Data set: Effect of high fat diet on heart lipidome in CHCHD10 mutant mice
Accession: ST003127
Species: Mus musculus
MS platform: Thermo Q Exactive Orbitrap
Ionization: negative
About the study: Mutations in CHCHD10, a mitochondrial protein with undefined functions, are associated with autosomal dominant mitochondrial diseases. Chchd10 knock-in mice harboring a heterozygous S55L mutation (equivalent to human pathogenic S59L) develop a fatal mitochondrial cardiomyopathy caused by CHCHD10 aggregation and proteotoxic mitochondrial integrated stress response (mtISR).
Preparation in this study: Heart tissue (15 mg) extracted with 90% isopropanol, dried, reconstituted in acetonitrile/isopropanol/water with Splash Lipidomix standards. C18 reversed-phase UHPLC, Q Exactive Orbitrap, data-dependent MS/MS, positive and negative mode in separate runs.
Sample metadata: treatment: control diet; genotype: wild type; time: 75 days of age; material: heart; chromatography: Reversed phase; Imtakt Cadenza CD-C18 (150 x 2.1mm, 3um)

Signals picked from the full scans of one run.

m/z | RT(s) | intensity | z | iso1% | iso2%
830.594 | 1462 | 6.0e4 | 1 | 44 | -
834.531 | 1462 | 6.0e4 | 1 | 58 | -
492.110 | 1462 | 6.0e4 | 1 | 27 | -
826.563 | 1462 | 5.7e4 | 1 | 55 | -
424.178 | 1462 | 5.1e4 | - | - | -
379.157 | 1462 | 4.3e4 | - | - | -
764.524 | 1462 | 4.3e4 | - | - | -
494.107 | 1463 | 7.5e4 | 1 | 22 | 45
958.883 | 1464 | 8.4e4 | 1 | 66 | -
377.273 | 1464 | 7.2e4 | - | - | -
932.867 | 1465 | 1.0e5 | 1 | 67 | 23
706.940 | 1470 | 8.0e4 | 1 | 48 | 30
254.065 | 1471 | 1.7e5 | 1 | 7 | -
361.164 | 1471 | 7.6e4 | 1 | 18 | -
724.487 | 1473 | 6.8e4 | 2 | 75 | -
451.293 | 1473 | 6.0e4 | 1 | 32 | -
1465.971 | 1475 | 3.3e5 | 1 | 34 | -
271.055 | 1475 | 2.1e5 | 1 | 9 | -
378.154 | 1475 | 6.1e4 | - | - | -
734.049 | 1479 | 7.3e4 | - | - | -
733.050 | 1479 | 6.9e4 | - | - | -
737.043 | 1479 | 5.5e4 | - | - | -
396.147 | 1485 | 8.1e4 | 1 | 22 | -
410.162 | 1485 | 7.4e4 | - | - | -
424.178 | 1485 | 5.6e4 | 1 | 19 | -
297.870 | 1486 | 4.3e4 | - | - | -
735.045 | 1491 | 1.7e5 | - | - | -
257.820 | 1492 | 7.6e4 | - | - | -
255.823 | 1492 | 7.0e4 | - | - | -
219.846 | 1493 | 5.0e4 | - | - | -
850.562 | 1517 | 6.8e4 | 1 | 56 | -
879.597 | 1517 | 5.6e4 | - | - | -
347.060 | 1520 | 4.4e4 | - | - | -
396.147 | 1521 | 1.3e5 | - | - | -
410.163 | 1522 | 1.3e5 | - | - | -
382.131 | 1526 | 5.2e4 | - | - | -
424.179 | 1528 | 9.7e4 | - | - | -
299.867 | 1535 | 4.5e4 | - | - | -
496.103 | 1538 | 1.0e5 | - | - | -
492.110 | 1539 | 1.8e5 | - | - | -
